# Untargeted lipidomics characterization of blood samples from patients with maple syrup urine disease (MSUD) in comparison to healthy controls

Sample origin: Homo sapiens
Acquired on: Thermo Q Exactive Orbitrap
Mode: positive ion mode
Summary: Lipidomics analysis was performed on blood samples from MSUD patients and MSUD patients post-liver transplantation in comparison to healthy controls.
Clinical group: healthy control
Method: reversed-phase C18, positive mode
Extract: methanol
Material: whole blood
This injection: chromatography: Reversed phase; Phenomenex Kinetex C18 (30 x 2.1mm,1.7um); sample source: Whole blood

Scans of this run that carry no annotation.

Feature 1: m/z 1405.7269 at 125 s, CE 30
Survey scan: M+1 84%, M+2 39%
strong (>30%): 616.177
medium (5-30%): 557.162 1405.707
weak (<5%): 640.679 1006.929 494.727 764.025 149.085 448.375 118.884

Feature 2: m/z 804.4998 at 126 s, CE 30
strong (>30%): 184.073
medium (5-30%): 86.097
weak (<5%): 341.306 585.388 95.086 155.011 109.102 77.942

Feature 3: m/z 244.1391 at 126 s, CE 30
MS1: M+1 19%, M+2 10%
strong (>30%): 119.019 161.066 142.035 179.076 137.029
medium (5-30%): 101.009 160.046 124.025 184.082 225.044
weak (<5%): 54.021 226.876

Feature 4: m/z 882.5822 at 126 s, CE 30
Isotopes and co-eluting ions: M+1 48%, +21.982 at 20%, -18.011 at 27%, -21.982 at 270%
strong (>30%): 184.074
medium (5-30%): 86.097 699.512 184.088 697.502 803.522 568.255 510.250 269.861 63.979

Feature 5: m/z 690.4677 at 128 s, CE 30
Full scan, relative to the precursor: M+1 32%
strong (>30%): 184.073
medium (5-30%): 402.168 116.991 241.259 350.399 77.029

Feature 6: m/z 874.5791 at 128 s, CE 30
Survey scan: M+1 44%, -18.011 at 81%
strong (>30%): 184.073
medium (5-30%): 86.097
weak (<5%): 125.000 104.108 185.077 341.305 259.250 437.499

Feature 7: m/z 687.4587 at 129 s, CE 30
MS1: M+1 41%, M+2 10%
strong (>30%): 179.143 277.216 589.487 270.784 81.071 71.087 310.845
medium (5-30%): 135.118 245.210 99.081 121.102

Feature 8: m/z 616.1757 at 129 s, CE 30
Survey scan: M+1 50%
strong (>30%): 616.176 557.161 396.174
medium (5-30%): 80.046 83.048 74.908 59.028 55.076

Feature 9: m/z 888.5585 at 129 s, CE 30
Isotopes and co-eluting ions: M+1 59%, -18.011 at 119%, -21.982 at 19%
strong (>30%): 184.074
medium (5-30%): 340.813 194.575 83.722 146.822 74.723 92.317 130.410 110.743 115.761 85.672 66.325 100.222

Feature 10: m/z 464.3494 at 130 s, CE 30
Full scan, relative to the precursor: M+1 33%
strong (>30%): 423.323
weak (<5%): 386.946 120.997 65.041

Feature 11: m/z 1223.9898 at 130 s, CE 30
strong (>30%): 423.324
medium (5-30%): 441.335
weak (<5%): 739.842 464.352 961.151 177.227 167.117 291.274

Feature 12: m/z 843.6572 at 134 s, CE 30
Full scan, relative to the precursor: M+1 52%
strong (>30%): 184.073
medium (5-30%): 86.097
weak (<5%): 185.076 125.000 104.108 60.082

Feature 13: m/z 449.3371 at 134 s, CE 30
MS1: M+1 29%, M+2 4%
strong (>30%): 59.061
weak (<5%): 87.937 399.460 222.022 119.051 55.070

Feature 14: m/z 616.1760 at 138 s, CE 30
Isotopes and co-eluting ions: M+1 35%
strong (>30%): 616.178 557.161
medium (5-30%): 478.139 360.158 495.921 322.819 97.080 89.040

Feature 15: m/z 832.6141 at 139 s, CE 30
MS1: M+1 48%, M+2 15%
strong (>30%): 184.074
weak (<5%): 86.097 185.076 125.000 756.559 612.764 354.085 616.856 361.898

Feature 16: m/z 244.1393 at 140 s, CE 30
strong (>30%): 119.019 161.066 142.035 179.077 137.030
medium (5-30%): 101.009 160.046 124.025 240.784 100.859
weak (<5%): 101.003

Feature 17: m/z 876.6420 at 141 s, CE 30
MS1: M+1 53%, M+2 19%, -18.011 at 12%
strong (>30%): 184.074
weak (<5%): 86.097 840.162 818.591 703.207 677.881 198.007 616.552 666.195 185.078

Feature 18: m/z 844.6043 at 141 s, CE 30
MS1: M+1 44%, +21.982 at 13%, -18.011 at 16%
strong (>30%): 184.074
medium (5-30%): 86.097 185.077
weak (<5%): 125.000 60.082 104.108 186.078

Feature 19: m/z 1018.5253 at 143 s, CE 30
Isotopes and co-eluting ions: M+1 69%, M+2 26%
strong (>30%): 616.177
medium (5-30%): 557.165
weak (<5%): 1010.911 591.485 955.576 348.849 226.898

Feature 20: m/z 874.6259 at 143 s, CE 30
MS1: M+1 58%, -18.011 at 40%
strong (>30%): 184.074
medium (5-30%): 86.097 659.515 204.923
weak (<5%): 433.441

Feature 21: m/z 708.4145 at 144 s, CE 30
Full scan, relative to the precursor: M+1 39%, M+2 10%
strong (>30%): 88.113
weak (<5%): 184.074

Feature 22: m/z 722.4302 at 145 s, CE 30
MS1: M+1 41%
strong (>30%): 102.128
weak (<5%): 60.082 396.279 216.960 485.322 524.398

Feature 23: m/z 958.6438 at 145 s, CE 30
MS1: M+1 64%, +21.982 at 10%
strong (>30%): 621.310 509.186 223.052 453.124 279.115
medium (5-30%): 271.206 184.074 433.154 565.245 297.125 268.287 886.485 241.064 224.035 506.830 654.713 397.061 182.191 468.014 326.868 83.934

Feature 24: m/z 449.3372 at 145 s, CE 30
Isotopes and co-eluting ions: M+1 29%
strong (>30%): 59.061
weak (<5%): 215.196 91.036 64.048

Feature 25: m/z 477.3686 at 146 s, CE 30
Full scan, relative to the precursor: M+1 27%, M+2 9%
strong (>30%): 59.061
weak (<5%): 467.362 358.929 86.097 315.736 147.004 124.112 173.858

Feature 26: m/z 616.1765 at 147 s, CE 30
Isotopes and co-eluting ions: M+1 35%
strong (>30%): 616.177 557.163
medium (5-30%): 369.352 283.044 280.287 50.044

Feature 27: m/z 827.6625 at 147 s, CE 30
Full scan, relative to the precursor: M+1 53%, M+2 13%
strong (>30%): 184.074
medium (5-30%): 86.097
weak (<5%): 125.000 185.077 104.108 550.492 60.082 149.023

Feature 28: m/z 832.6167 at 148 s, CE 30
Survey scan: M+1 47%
strong (>30%): 184.074
medium (5-30%): 86.097
weak (<5%): 774.557 74.078 83.878 60.082 65.984

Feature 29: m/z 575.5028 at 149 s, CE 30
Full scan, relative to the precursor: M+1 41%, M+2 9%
strong (>30%): 95.086 81.070 67.055 575.500 57.071 85.102 71.086 69.071 109.102 55.055
medium (5-30%): 83.086 544.215 201.906 357.150 519.827 123.117 79.055

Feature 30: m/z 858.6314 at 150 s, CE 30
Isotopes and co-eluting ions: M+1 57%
strong (>30%): 184.074
medium (5-30%): 86.097
weak (<5%): 800.578 652.474 79.988 299.806 199.994 352.686 64.088

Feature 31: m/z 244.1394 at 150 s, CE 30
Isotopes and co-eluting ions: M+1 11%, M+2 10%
strong (>30%): 119.019 161.066 179.077 142.035 137.030 101.009
medium (5-30%): 160.046 94.994

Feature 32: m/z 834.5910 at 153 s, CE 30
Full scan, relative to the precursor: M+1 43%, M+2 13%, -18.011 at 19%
strong (>30%): 236.237 184.074 264.269
medium (5-30%): 492.476 224.238 254.249 539.433 484.363 233.962 179.929

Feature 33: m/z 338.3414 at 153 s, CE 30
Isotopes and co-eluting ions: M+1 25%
strong (>30%): 338.340 256.264 83.086 97.102 57.071 111.081
medium (5-30%): 303.305 238.728 71.086 282.850 228.758 167.864

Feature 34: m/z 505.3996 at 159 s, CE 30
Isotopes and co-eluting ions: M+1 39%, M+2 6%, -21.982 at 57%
strong (>30%): 59.061
medium (5-30%): 91.555 164.075 260.680 112.799 496.005
weak (<5%): 300.389 90.754 64.751 85.663 52.329

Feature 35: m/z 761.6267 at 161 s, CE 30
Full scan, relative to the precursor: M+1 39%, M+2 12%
strong (>30%): 184.074
medium (5-30%): 91.553 86.097
weak (<5%): 138.844 88.532 63.579 101.624 69.777

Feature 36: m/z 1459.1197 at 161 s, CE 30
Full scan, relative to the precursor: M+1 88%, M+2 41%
strong (>30%): 184.074
medium (5-30%): 125.000
weak (<5%): 756.552 104.107 198.089 857.588 268.764 519.487 177.213

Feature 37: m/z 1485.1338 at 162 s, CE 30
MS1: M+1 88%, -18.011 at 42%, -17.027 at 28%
strong (>30%): 184.074
weak (<5%): 125.000 782.558 104.108 1440.095 215.877 841.427 198.089 111.080 300.685 502.437

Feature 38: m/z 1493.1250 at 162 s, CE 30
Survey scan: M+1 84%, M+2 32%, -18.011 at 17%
strong (>30%): 184.074
medium (5-30%): 125.000
weak (<5%): 104.107

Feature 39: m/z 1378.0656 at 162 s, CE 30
strong (>30%): 184.074
medium (5-30%): 185.076 242.817 656.588 586.953

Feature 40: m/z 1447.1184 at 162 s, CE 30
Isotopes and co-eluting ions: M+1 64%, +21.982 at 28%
strong (>30%): 184.074
medium (5-30%): 521.132 743.737
weak (<5%): 496.991 617.036

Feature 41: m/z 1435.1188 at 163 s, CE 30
strong (>30%): 184.074
medium (5-30%): 125.000
weak (<5%): 732.551 98.985 104.108

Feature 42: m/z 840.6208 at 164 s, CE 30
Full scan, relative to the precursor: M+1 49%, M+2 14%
strong (>30%): 184.074
medium (5-30%): 655.566
weak (<5%): 86.097 81.071 125.000 95.086 71.086 91.055 67.055 133.101 105.070 83.086 85.102 369.335 119.086 782.565

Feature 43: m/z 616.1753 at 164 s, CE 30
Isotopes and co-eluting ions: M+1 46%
strong (>30%): 616.178 557.163
medium (5-30%): 265.108 315.072 304.031 388.257 224.944

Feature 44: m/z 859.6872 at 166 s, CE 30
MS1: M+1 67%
strong (>30%): 184.074
medium (5-30%): 86.097
weak (<5%): 185.079 733.970 343.940 722.772 349.094 95.072 125.001 115.107 229.804 344.787 128.876 275.002 94.115

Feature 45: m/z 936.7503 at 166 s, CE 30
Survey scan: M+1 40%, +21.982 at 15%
strong (>30%): 277.216 71.086 95.086 93.071 604.451 109.101 151.113 125.095 930.229 171.161 67.055 79.055

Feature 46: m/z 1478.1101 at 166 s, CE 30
strong (>30%): 184.074
medium (5-30%): 185.077
weak (<5%): 125.000 1476.550 148.930

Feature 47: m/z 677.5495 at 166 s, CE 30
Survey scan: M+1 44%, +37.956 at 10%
strong (>30%): 383.331
medium (5-30%): 81.071
weak (<5%): 383.280 617.179 95.086 121.102 184.074 213.892 365.318 638.052

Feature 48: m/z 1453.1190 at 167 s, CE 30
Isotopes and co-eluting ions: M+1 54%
strong (>30%): 184.074
weak (<5%): 659.730 1203.621 1360.296 1059.896 371.895 249.917 1101.959 273.027 275.065 311.832

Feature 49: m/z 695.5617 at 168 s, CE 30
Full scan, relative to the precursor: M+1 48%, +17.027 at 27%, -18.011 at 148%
strong (>30%): 383.331
medium (5-30%): 384.335
weak (<5%): 81.071 385.337 580.537 71.086 107.050 109.102 184.074 542.795 95.086 275.278 175.854 189.796 160.803 53.045

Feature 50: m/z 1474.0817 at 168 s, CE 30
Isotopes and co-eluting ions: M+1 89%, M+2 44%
strong (>30%): 184.074
weak (<5%): 125.000 185.076 734.558 758.571 104.107 1110.199

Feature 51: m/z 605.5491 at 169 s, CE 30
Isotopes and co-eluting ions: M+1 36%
strong (>30%): 57.071 605.545 85.102 81.070 71.086 95.086 183.146 208.194 67.055 95.962 267.046 69.071
